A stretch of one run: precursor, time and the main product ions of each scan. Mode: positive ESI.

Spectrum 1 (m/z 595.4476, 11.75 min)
147.1170 95
181.1610 99
307.2097 97
307.2711 134
309.2172 999
310.2252 174
311.2290 113
327.2264 281
328.2316 179
539.3745 111

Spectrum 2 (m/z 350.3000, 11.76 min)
109.0980 59
270.2760 59
309.2177 999
310.2237 152
311.2303 68
327.2251 340
328.2300 92
341.6572 78
343.2740 61
350.2960 134

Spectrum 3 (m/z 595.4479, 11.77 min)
123.1186 220
135.0068 401
177.0461 187
244.1897 170
309.2172 999
327.2265 310
443.3283 161
463.0490 154
530.1472 158
579.5071 243

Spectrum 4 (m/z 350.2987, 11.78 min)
174.8681 153
253.9709 115
264.8721 132
285.1831 126
309.2183 999
310.2315 146
326.0870 112
327.2264 238
328.2314 110
348.2820 175

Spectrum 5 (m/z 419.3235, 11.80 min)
166.0885 181
184.0751 342
232.9226 181
269.8346 178
279.1756 195
309.2223 226
399.2870 185
416.3225 267
417.2776 359
419.3237 999

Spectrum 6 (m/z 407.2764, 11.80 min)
124.9984 172
184.0733 588
185.0764 96
254.2469 99
264.2699 342
265.2691 134
283.1735 110
284.8539 110
357.3009 98
407.2768 999

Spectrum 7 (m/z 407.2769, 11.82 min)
105.0657 126
184.0729 999
264.2683 396
265.2759 222
281.1694 122
314.2434 138
356.2895 140
398.3446 182
398.8336 130
407.2770 879

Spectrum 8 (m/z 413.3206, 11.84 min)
212.2329 113
213.2404 185
227.2041 115
228.2053 134
308.1347 115
371.1916 149
383.2498 121
405.3864 130
411.3826 136
413.3235 999

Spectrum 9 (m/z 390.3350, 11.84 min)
163.1096 146
278.2103 414
298.1075 157
303.0623 153
334.2740 259
335.2682 210
339.9946 155
358.0168 142
359.1577 144
390.3312 999

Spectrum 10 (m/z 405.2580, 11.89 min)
233.0683 70
253.1976 78
264.2663 79
265.2545 72
319.2070 83
335.2791 74
337.2709 999
338.2748 216
396.7379 104
403.2367 97

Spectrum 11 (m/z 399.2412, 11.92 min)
184.0712 88
191.0999 78
225.1192 79
337.2593 78
338.2755 97
339.2188 82
381.2220 104
382.2245 85
387.0032 78
399.2398 999

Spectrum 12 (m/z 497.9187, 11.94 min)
331.7722 125
334.2621 172
340.7786 999
341.2799 414
341.7806 154
348.3091 140
349.7862 159
350.2889 171
366.2694 159
372.2814 113

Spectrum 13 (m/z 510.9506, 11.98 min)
310.3116 170
311.2929 126
347.2932 406
347.7980 183
354.2705 98
356.2942 140
366.2693 345
367.2731 83
384.2790 179
510.9498 999

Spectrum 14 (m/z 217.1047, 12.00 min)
131.0030 111
162.1291 117
166.1038 71
168.1157 80
171.0833 74
186.1287 89
194.1025 86
195.1310 95
203.1702 83
217.1039 999

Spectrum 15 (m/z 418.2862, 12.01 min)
125.0028 62
249.1603 53
294.7223 70
295.2145 55
350.3019 999
351.3024 422
357.2820 60
409.8102 54
416.3062 85
418.2800 288

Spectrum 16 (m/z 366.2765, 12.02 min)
161.1315 999
165.1599 500
259.2470 673
279.2354 492
309.2310 514
324.2423 651
327.1911 514
347.7947 724
349.2845 919
356.3083 825

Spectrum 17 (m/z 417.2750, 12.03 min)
129.0649 62
214.0199 62
215.0986 88
269.8998 76
307.1468 72
350.3002 541
351.3058 187
356.1467 85
415.2884 100
417.2758 999

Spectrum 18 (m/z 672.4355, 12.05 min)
172.1209 108
213.1068 102
219.9860 118
222.1431 107
345.1027 105
350.2635 146
350.2996 491
454.2519 108
670.3640 105
672.4333 999

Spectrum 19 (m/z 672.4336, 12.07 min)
223.0994 165
327.2491 165
335.2575 172
345.1087 221
350.2672 155
350.2964 539
372.1922 150
415.1500 155
670.6093 160
672.4355 999

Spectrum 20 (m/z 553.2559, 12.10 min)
134.9998 125
348.8127 98
422.2807 96
445.2985 117
545.7536 110
550.3077 153
550.4922 130
551.3340 111
551.4534 101
553.2548 999

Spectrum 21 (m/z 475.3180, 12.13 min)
123.1231 139
221.1535 131
225.0416 129
270.9734 266
295.8921 143
328.1423 133
417.2749 175
473.3124 350
473.3538 126
475.3194 999

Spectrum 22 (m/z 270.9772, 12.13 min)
117.0674 423
119.0851 999
120.0875 141
135.0050 113
143.0801 149
145.1011 128
163.1480 212
185.0037 113
187.1266 132
202.1645 124

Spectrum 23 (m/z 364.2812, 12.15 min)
116.0538 69
156.1340 158
157.1372 98
172.1148 266
173.1200 131
174.1106 160
232.0850 94
235.0810 83
309.2153 117
364.2803 999

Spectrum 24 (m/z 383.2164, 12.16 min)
116.0529 322
117.0536 25
118.0475 44
156.1379 27
172.1157 999
173.1183 95
174.1120 51
383.2162 869

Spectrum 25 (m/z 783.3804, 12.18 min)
172.1174 176
184.0738 999
185.0768 195
335.2540 271
467.3087 157
471.1223 151
473.2971 157
474.2957 164
475.3215 222
783.3781 257

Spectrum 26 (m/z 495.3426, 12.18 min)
121.0648 135
136.1098 132
177.0540 126
194.9882 124
231.2127 130
285.1832 150
476.3244 126
492.4559 128
493.3219 743
495.3430 999

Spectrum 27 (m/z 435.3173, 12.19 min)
164.1118 77
239.1354 72
250.8628 72
343.2594 74
375.7482 89
397.2249 84
397.2318 71
433.3078 98
433.4289 101
435.3178 999

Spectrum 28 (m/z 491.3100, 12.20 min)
121.1042 193
265.1800 172
332.7622 220
335.2557 205
447.3568 190
450.3243 205
475.3124 300
484.8232 187
489.3029 241
491.3092 999

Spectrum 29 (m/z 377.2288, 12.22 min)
133.0980 21
156.1383 999
157.1422 114
184.8901 21
189.0919 21
219.2075 23
335.2575 52
340.1546 22
375.2301 30
377.2286 119

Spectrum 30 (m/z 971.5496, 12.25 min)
135.0038 77
156.1369 47
288.9160 48
335.2536 999
336.2585 150
337.2567 86
366.2001 48
570.9917 51
659.2876 145
660.2855 65

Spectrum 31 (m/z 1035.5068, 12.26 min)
172.1132 70
251.9737 49
349.1212 52
399.2105 999
400.2103 468
401.2110 153
504.1845 51
604.5231 115
714.7653 62
776.5858 63

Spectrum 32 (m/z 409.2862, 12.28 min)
161.1273 137
163.1470 139
184.0727 333
240.2286 132
264.2665 275
310.3133 141
371.1829 154
407.3219 284
407.3613 162
409.2861 999

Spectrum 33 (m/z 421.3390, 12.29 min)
105.0678 131
159.0850 149
225.1611 123
232.1821 139
285.1865 123
365.1533 139
405.2805 147
419.2977 597
419.3566 133
421.3401 999

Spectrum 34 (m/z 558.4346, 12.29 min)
102.1065 155
193.1251 135
256.2620 999
257.2647 234
284.9412 125
355.3024 122
501.3507 125
555.4494 135
556.6916 150
558.4366 642

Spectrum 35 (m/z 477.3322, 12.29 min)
250.0502 137
341.9370 139
419.2874 180
439.1327 999
439.1779 228
459.3290 163
462.3056 141
475.3197 602
475.4063 219
477.3308 709

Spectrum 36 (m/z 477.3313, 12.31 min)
116.0511 161
178.9818 158
189.0864 149
212.9500 149
283.2654 168
439.1350 999
474.3992 188
475.3186 821
475.4123 154
477.3307 984

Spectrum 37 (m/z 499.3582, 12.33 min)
150.1295 121
173.0806 188
208.0731 126
226.9505 119
354.1892 128
439.3169 126
496.3314 254
497.3560 210
497.4884 137
499.3581 999

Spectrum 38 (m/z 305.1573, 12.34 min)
136.9296 80
160.1159 96
178.9286 48
218.1362 108
247.0883 50
274.8762 86
303.2157 108
305.1551 999

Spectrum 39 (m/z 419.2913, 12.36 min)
149.1323 112
278.1989 106
282.2969 121
313.1997 152
313.2249 114
335.2028 126
349.2960 107
417.1734 146
417.2759 203
419.2899 999

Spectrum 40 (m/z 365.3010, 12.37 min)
131.0886 64
147.1147 72
187.1130 59
309.2088 57
325.2216 62
325.2539 45
327.2261 90
335.2902 54
363.2406 49
365.3023 999

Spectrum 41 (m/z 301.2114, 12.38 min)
124.1166 87
135.0914 131
164.1526 82
201.1245 89
201.1612 94
204.1416 92
255.1649 81
257.2484 138
258.2505 264
301.2126 999

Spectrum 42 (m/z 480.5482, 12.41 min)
140.1436 197
172.1157 323
204.0910 131
439.1315 999
440.1333 237
441.1309 497
442.1323 135
478.3290 275
478.4346 168
480.5485 284

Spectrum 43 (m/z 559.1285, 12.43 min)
121.1041 119
158.9644 112
161.1398 102
173.0778 99
184.0654 104
184.8952 131
217.1026 95
270.9700 104
491.3173 128
559.1295 999

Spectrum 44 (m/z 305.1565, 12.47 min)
95.0844 74
153.0906 78
197.1311 84
242.1021 85
285.2237 70
303.1180 83
303.1422 161
303.2226 105
303.2711 83
305.1572 999

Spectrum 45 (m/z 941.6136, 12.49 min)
172.1183 65
226.9512 58
364.3288 51
497.3066 62
659.3628 232
660.3679 90
685.3812 67
686.3869 51
779.5545 112
941.6148 999

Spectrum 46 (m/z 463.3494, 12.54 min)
261.1958 61
405.2624 47
415.3079 44
447.3980 57
460.2694 55
460.3079 70
460.4616 48
461.2957 83
461.4105 90
463.3496 999

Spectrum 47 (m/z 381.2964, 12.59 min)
105.0658 53
134.0133 44
167.9971 54
172.1131 53
204.1416 44
359.1956 47
365.3510 56
372.2802 45
379.2048 56
381.2969 999

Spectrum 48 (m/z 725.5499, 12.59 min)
306.2823 147
440.4425 172
441.2957 151
542.4940 558
543.4939 290
584.5721 154
666.4954 189
722.6490 212
723.5582 194
725.5487 999

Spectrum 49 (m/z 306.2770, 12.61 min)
130.0617 22
133.1002 16
149.1322 15
150.1255 15
274.1243 14
274.1704 21
277.1542 21
284.1556 22
285.0420 17
306.2763 999

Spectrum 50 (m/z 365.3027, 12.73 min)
117.0695 32
129.0671 33
130.0820 32
145.0997 62
147.1169 33
159.1151 33
247.2382 41
282.2765 36
363.2732 43
365.3030 999

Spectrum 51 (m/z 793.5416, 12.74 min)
184.0725 476
421.3347 248
422.3431 202
453.3419 174
542.4900 988
543.4866 407
666.4765 172
667.4901 168
725.5485 999
726.5564 393

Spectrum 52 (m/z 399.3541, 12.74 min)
115.9648 71
124.9988 83
168.0124 72
184.0732 115
310.3096 999
311.3152 289
367.9955 77
378.0196 80
380.2439 69
397.2874 283

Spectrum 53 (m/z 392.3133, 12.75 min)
135.0821 51
169.1029 46
172.1209 45
264.2750 46
265.2745 48
310.3094 51
351.2787 46
352.2703 73
353.2870 46
392.3125 999

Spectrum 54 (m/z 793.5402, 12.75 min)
150.1279 135
184.0707 286
421.3456 157
480.5600 128
542.4925 610
543.4891 345
666.4825 320
725.5524 999
726.5616 241
793.5436 252

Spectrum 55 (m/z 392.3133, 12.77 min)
114.9641 94
184.0710 147
265.2707 97
309.3063 94
349.0616 96
371.2576 175
371.7659 199
380.2636 104
389.2735 97
392.3128 999

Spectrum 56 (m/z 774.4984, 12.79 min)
184.0729 999
334.2014 162
460.3156 152
465.3559 260
473.3093 266
475.3173 191
639.2434 139
741.9467 155
748.8418 148
774.4985 480

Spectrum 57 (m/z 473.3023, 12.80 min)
137.0949 87
270.9776 117
395.2884 84
431.2883 81
433.2719 129
437.3418 91
456.3685 83
467.7860 101
471.3270 159
473.3004 999

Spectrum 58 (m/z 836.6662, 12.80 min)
146.9802 304
184.0734 307
604.3011 168
652.6000 504
653.6021 187
776.5844 212
832.5079 899
833.5118 860
834.5172 233
836.6673 999

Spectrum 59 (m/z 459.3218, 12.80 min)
155.1560 65
203.1163 81
222.0422 63
229.1895 63
419.2927 72
436.2373 82
455.8523 63
457.2258 63
457.2798 80
459.3221 999

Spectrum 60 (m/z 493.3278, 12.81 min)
109.1042 253
269.2203 150
339.0833 139
456.4134 160
459.3134 137
475.3041 179
490.4406 398
491.3112 245
491.4363 173
493.3247 999

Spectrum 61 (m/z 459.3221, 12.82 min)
99.0548 72
107.0889 65
152.9946 58
258.1844 59
380.3181 57
399.2752 66
430.3963 58
439.3629 93
457.3005 192
459.3222 999

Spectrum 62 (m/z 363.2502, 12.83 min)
149.0229 47
158.9670 77
181.0593 48
184.8900 41
251.1278 98
252.1337 75
269.1388 41
324.2318 43
361.3073 45
363.2503 999

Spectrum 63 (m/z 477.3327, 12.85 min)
120.0596 58
149.1299 56
184.8955 55
226.9536 70
270.9796 85
437.2799 57
459.1561 54
475.3203 518
475.4088 107
477.3315 999

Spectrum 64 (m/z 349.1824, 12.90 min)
125.0029 118
184.0746 584
207.0896 105
256.2630 171
264.2682 340
323.1612 115
331.3045 122
333.2744 109
343.2964 150
349.1827 999

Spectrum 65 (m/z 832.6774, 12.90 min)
146.9817 266
184.0718 999
475.3149 290
477.3301 270
479.3535 265
481.3280 168
652.5986 508
653.6039 160
830.7070 219
832.6769 269

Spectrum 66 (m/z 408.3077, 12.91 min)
124.9994 107
134.8463 44
184.0739 307
264.2672 261
265.2681 74
345.8009 46
348.2701 46
406.2046 59
406.3477 43
408.3078 999

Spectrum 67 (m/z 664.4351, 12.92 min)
342.2167 42
354.9448 54
392.8944 41
542.9117 42
618.4628 41
623.4221 49
661.4285 61
661.8763 44
661.9590 51
664.4363 999

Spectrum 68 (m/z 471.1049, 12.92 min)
116.0559 180
172.1133 251
200.9556 104
288.0347 100
467.4599 182
468.3492 210
468.4529 127
469.3260 134
469.4623 182
471.1037 999

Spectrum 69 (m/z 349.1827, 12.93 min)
91.0508 116
94.0703 97
125.1342 99
158.1551 101
164.1501 118
184.0744 627
264.2669 324
265.2748 99
347.2420 122
349.1816 999

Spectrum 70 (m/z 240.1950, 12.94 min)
109.1013 590
125.0946 599
143.1269 540
152.1056 639
167.0871 569
181.1631 999
181.1979 550
198.2302 639
208.8915 590
227.0669 559

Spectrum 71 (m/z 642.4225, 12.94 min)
150.1277 103
172.1142 71
173.0746 46
310.3110 55
579.4893 48
599.4493 46
639.4148 48
640.5791 58
640.9071 46
642.4294 999

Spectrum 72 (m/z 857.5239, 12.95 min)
150.1308 166
216.9352 174
249.9177 190
270.9790 270
477.3401 188
542.4947 258
666.4872 258
725.5650 382
726.5641 171
857.5283 999

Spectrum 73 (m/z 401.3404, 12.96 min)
107.0868 999
111.1208 731
161.0988 796
183.1174 657
197.1356 869
241.1737 703
253.2006 721
340.9829 740
383.3375 685
399.2973 832

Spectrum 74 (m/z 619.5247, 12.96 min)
150.1284 176
269.9385 137
393.9749 121
455.9871 203
477.9943 157
540.0079 338
558.0263 155
617.4563 119
617.5145 152
619.5305 999

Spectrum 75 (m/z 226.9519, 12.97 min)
91.0538 584
97.1047 669
98.1075 478
114.9569 733
161.9708 808
182.0831 999
184.1001 712
184.2081 595
185.1195 627
225.1368 850

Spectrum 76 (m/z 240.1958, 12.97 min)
122.1042 79
140.1097 85
153.1317 112
175.0387 112
180.1814 116
181.1610 209
220.1598 87
222.1866 110
238.1850 93
240.1989 999

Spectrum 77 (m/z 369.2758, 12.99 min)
129.0581 68
159.1176 72
161.1323 77
205.1979 78
250.2673 76
327.2343 211
367.1258 70
367.2393 81
367.2859 67
369.2767 999

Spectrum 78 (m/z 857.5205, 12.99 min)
146.9842 145
434.3948 432
449.3423 112
449.3629 146
504.4364 115
542.4756 125
629.3107 292
725.5441 129
838.7337 134
857.5212 999

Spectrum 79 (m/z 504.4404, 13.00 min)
260.1675 112
265.0826 137
349.2548 115
461.3392 232
463.3410 133
465.3728 196
501.3353 135
501.4200 149
502.4400 373
504.4438 999

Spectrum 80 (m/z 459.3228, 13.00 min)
187.1129 156
245.2334 161
310.3092 272
417.9279 190
427.2597 148
439.3499 161
443.3197 156
457.3064 393
457.4645 198
459.3229 999

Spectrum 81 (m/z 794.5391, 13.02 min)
135.0058 179
146.9819 258
158.9645 172
184.0701 248
542.4908 181
543.5014 276
725.5590 420
726.5579 327
791.5041 296
794.5391 999

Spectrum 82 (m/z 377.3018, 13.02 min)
107.9680 102
137.0088 93
158.9645 197
167.0337 92
307.8694 106
317.2885 97
333.2598 107
334.3043 250
334.9768 113
377.3009 999

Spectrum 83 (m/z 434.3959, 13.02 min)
147.1146 314
184.0772 347
198.0515 310
211.1445 305
268.2666 426
309.9962 287
361.2769 301
393.3244 328
393.7310 301
434.3924 999

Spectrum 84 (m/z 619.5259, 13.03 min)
150.1281 96
206.0097 112
295.0563 64
323.2568 93
393.9699 65
413.9779 68
477.9872 99
540.0063 132
617.5026 117
619.5287 999

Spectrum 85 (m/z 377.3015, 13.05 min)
109.1064 164
149.0262 218
283.2240 164
317.2781 260
329.2442 269
330.2441 159
334.3056 275
361.2281 175
375.2390 263
377.2990 999

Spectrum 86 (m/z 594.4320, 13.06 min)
135.1146 142
247.2430 170
283.2650 134
297.2754 197
313.1608 999
314.1636 269
591.4087 145
591.4834 157
592.5663 147
594.4324 750

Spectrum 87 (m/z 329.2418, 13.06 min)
95.0883 122
133.1026 155
154.9975 128
258.1493 118
268.2690 193
284.2699 150
286.2870 325
289.2433 132
310.3154 110
329.2410 999

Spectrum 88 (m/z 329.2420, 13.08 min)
135.1191 85
211.0809 70
224.0545 104
265.0050 83
286.2842 77
287.3179 82
327.1661 89
327.2298 164
327.2741 92
329.2421 999

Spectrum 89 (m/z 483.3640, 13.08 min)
282.2816 70
329.2392 71
441.3122 128
480.3526 157
480.4531 111
480.5478 95
481.3583 240
481.4573 74
481.5522 242
483.3648 999

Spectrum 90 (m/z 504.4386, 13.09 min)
150.1309 194
172.1147 232
437.3176 129
461.3416 374
462.3389 494
463.3519 197
463.4045 213
483.3476 140
502.4395 432
504.4410 999

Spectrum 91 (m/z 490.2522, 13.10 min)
135.0011 57
150.1283 195
151.1313 101
334.1131 87
361.1014 146
363.1020 65
447.3236 79
451.3027 61
488.4174 111
490.2508 999

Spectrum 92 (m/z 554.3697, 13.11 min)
150.1301 88
151.1329 89
511.3835 218
513.3370 133
514.4062 96
551.6334 149
552.4049 154
552.4608 198
552.5508 230
554.3692 999

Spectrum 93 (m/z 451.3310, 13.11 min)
123.1208 162
194.0083 158
247.1445 153
307.2063 141
434.3688 194
437.3494 134
448.3949 168
449.3268 196
449.3720 175
451.3283 999

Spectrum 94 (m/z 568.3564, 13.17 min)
150.1275 258
158.9681 55
224.1094 156
335.2695 61
367.2384 85
425.3955 57
501.3267 55
565.5490 66
566.5704 64
568.3564 999

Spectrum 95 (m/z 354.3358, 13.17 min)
115.9627 50
140.1410 45
184.0749 123
185.0834 53
241.1863 49
314.2926 46
331.3067 58
332.3121 53
352.3674 54
354.3354 999

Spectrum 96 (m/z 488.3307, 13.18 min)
172.1261 92
431.3554 147
445.3070 104
445.3402 208
446.3101 104
447.3228 226
448.3213 126
449.3103 102
486.5044 167
488.3300 999

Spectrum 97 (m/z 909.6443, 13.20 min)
247.9868 85
461.3433 114
466.5356 96
702.8696 87
777.5677 86
780.5701 83
905.6913 89
906.6755 90
907.4754 101
909.6447 999

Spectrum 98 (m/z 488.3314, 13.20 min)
226.9515 507
431.3477 568
445.3073 901
445.3443 774
447.3177 413
447.3608 450
449.3256 648
485.2789 427
486.4113 497
488.3264 999

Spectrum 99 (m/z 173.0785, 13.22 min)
95.0846 61
122.0589 58
157.0859 62
159.0893 147
160.0985 154
173.0789 999

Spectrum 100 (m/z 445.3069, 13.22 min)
90.9807 140
215.1779 131
260.9518 156
403.0008 151
403.3018 188
431.2932 133
443.2745 234
443.3690 222
443.4479 151
445.3053 999

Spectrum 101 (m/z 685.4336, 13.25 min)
184.0766 94
217.1044 90
226.9511 96
294.9359 53
345.3167 55
619.5521 112
682.4855 71
683.3716 52
683.4260 56
685.4360 999

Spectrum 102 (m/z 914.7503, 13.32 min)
282.2767 145
461.3378 274
462.3480 286
463.3589 404
465.3479 200
466.5327 611
471.2461 419
475.3848 999
476.3902 478
479.3518 352

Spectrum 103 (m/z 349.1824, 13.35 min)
132.9878 64
184.0737 120
221.1122 63
236.9339 60
264.2669 54
270.2730 147
297.0436 54
303.2393 53
347.2236 57
349.1831 999

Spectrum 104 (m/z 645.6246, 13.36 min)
150.1246 118
283.2574 102
312.3191 100
334.3068 999
335.3111 293
359.2210 106
610.3038 97
643.4310 213
643.5001 104
644.0065 103

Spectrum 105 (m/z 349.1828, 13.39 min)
163.1495 52
179.0803 54
184.0734 52
196.1125 62
217.1966 57
270.2802 145
282.2265 60
347.1678 57
347.2531 54
349.1832 999

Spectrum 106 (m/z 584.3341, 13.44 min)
150.1277 261
156.1392 204
172.1166 184
268.0764 105
367.0890 91
455.1854 240
581.4166 98
582.3996 276
582.5106 120
584.3359 999

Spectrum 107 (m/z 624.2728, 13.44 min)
150.1270 130
291.9433 83
311.9433 70
393.9669 71
455.9914 76
477.9851 68
540.0093 137
558.0114 60
622.0309 999
622.5161 73

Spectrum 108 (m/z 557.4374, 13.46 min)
119.0826 46
150.1266 81
164.1426 70
392.2756 35
513.9720 35
516.4266 44
554.3994 37
554.4647 37
555.4185 41
557.4384 999

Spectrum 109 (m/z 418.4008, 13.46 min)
171.1200 46
204.1760 39
252.1856 46
296.2005 41
335.1192 41
379.3018 57
380.2990 56
388.2108 40
416.3571 66
418.4012 999

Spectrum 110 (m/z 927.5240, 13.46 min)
135.0036 154
261.1326 497
262.1331 158
466.5358 140
467.5209 170
477.3204 150
494.5739 211
859.5355 999
860.5359 238
925.6263 137

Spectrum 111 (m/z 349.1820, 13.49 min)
167.9921 80
173.1357 65
195.0995 71
210.9944 71
236.9248 71
238.9202 75
303.1285 85
347.1598 72
347.2126 80
349.1831 999

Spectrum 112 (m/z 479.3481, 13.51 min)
437.3392 49
439.1186 48
439.2855 134
441.2953 344
442.3076 80
461.3373 54
476.3203 65
476.4196 79
477.3319 523
479.3479 999

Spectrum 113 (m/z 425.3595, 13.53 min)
107.0518 60
109.1021 60
135.0058 76
202.8556 49
285.1966 49
406.3529 83
407.3736 116
423.2421 51
423.3213 53
425.3594 999

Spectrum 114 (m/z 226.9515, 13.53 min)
126.9776 720
158.9632 778
167.1495 674
167.1778 639
183.0840 616
184.2048 999
193.1555 534
209.0330 581
225.1342 558
225.1939 627

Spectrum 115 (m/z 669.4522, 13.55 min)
136.1151 81
150.1298 84
183.1746 57
217.1043 102
469.2853 94
507.4145 51
531.9410 45
631.4586 45
666.5350 69
669.4561 999

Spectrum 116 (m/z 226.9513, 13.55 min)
109.1043 412
128.9589 463
143.9600 525
158.9607 731
158.9772 999
167.1394 546
184.2073 453
186.9798 412
212.1031 319
225.1370 484

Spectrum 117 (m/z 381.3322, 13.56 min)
97.1037 114
133.8936 97
159.1203 109
199.1539 105
226.9567 97
252.0908 97
340.3530 94
367.3493 105
379.3002 333
381.3332 999

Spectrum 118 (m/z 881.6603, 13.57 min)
217.1051 315
441.2946 293
442.2992 91
461.3379 207
462.3449 94
463.3542 999
464.3553 364
465.3587 107
466.5330 337
881.6642 98

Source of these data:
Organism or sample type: Streptococcus pneumoniae
Instrument: maXis
Run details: material: biofilm extract
Title: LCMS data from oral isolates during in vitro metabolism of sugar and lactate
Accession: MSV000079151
